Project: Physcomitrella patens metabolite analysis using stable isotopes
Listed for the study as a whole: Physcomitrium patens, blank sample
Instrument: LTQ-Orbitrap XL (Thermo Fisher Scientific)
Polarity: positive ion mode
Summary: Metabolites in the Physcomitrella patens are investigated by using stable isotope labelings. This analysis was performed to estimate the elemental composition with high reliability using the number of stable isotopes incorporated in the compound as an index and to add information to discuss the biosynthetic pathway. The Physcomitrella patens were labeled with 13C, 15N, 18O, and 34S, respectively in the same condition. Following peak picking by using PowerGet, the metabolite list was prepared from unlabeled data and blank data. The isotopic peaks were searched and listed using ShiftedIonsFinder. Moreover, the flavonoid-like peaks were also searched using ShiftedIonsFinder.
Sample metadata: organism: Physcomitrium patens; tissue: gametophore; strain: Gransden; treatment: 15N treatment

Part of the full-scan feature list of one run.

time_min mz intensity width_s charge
49.17 660.432 2.8e5 16 1
49.61 228.232 6.0e5 14 1
50.10 984.662 6.2e5 47 1
50.10 958.646 2.5e5 47 1
50.39 534.285 7.6e5 12 1
50.43 628.195 7.2e5 318 -
50.43 506.254 4.4e5 12 1
50.43 489.227 2.9e5 12 1
50.47 750.479 1.5e6 12 1
50.47 715.442 6.0e5 12 1
50.47 553.389 3.9e5 12 1
50.47 651.436 3.5e5 27 1
50.51 650.439 3.5e5 30 1
50.72 985.649 3.9e5 50 1
50.72 984.645 3.8e5 48 -
50.76 983.642 3.3e5 50 -
50.76 982.638 2.7e5 53 -
50.76 981.635 2.3e5 55 -
50.80 639.499 3.1e5 53 1
50.84 726.480 4.9e5 13 1
50.84 691.442 2.4e5 13 1
50.84 529.389 2.2e5 13 1
51.01 769.548 6.7e5 30 -
51.01 767.542 6.4e5 30 -
51.01 770.552 5.8e5 30 -
51.01 771.555 4.7e5 30 1
51.01 765.535 2.7e5 28 -
51.05 768.545 7.2e5 30 -
51.05 766.539 4.8e5 30 -
51.22 726.480 4.0e5 13 1
51.22 629.196 3.2e5 301 -
51.26 702.215 5.4e5 360 -
51.35 776.234 4.4e5 349 1
51.43 703.215 2.8e5 240 -
51.52 934.630 5.3e5 41 1
51.52 931.620 2.9e5 41 -
51.56 933.627 5.0e5 41 -
51.61 932.623 4.0e5 41 -
51.83 280.264 1.2e6 13 1
51.99 818.580 1.4e6 25 1
51.99 658.512 2.7e5 44 1
52.08 617.422 3.1e5 22 -
52.12 618.429 3.0e5 17 1
52.20 850.253 4.3e5 319 -
52.20 614.486 3.9e5 27 1
52.24 773.520 2.9e5 50 1
52.36 768.565 4.7e6 45 1
52.36 482.407 3.1e5 17 -
52.40 435.396 5.1e5 14 1
52.40 751.539 3.7e5 35 1
52.40 570.459 3.3e5 44 1
52.40 498.465 2.4e5 14 1
52.52 589.485 1.3e6 38 1
52.55 796.596 1.5e6 33 1
52.55 782.581 6.6e5 33 1
52.55 821.592 2.8e5 35 1
52.63 526.433 3.4e5 45 1
52.96 960.647 3.3e5 44 1
52.96 959.644 3.2e5 31 -
52.96 958.644 2.9e5 47 -
52.96 956.634 2.3e5 33 -
53.00 957.638 2.7e5 36 -
53.17 617.423 2.3e5 26 1
53.22 924.274 4.5e5 128 -
53.22 926.272 2.8e5 111 1
53.22 999.293 2.3e5 260 1
53.26 391.286 4.5e5 21 1
53.48 925.274 3.6e5 111 -
53.48 998.292 2.7e5 257 -
53.48 851.254 2.7e5 317 1
53.84 1007.654 4.5e5 35 1
53.92 1006.650 4.1e5 35 -
54.00 794.581 9.4e5 26 1
54.30 617.423 4.7e5 23 1
54.30 540.449 2.3e5 23 1
54.45 599.412 7.4e6 16 1
54.45 615.407 5.2e5 36 1
54.45 583.417 4.4e5 22 -
54.45 584.420 2.9e5 22 -
54.49 585.424 2.4e5 22 -
54.56 586.427 2.3e5 22 -
54.71 282.223 1.2e6 14 1
54.71 872.628 7.1e5 28 1
54.71 846.603 5.3e5 43 1
54.71 858.613 5.3e5 30 1
54.71 665.517 4.7e5 30 1
54.71 256.264 4.0e5 16 1
54.87 844.597 3.3e6 43 1
54.91 849.552 2.8e5 46 1
55.03 926.586 2.3e5 14 1
55.22 770.560 4.7e5 23 -
55.22 769.556 4.7e5 21 -
55.22 771.563 4.3e5 21 1
55.22 768.553 3.7e5 21 -
55.22 767.550 2.7e5 23 -
55.34 282.279 3.1e6 14 1
55.38 985.656 2.5e5 35 1
55.38 984.652 2.3e5 38 -
55.38 983.649 2.2e5 38 -
56.09 934.646 2.3e6 53 1
56.34 939.601 4.8e5 55 1
56.47 794.578 2.7e5 42 1
56.69 960.661 7.2e5 26 1
56.69 864.266 2.4e5 31 1
56.69 965.617 2.2e5 21 1
56.69 938.285 2.2e5 31 -
56.73 777.233 2.2e5 57 -
56.82 184.986 8.6e5 7 -
56.82 490.817 3.0e5 10 -
56.82 467.801 2.2e5 10 -
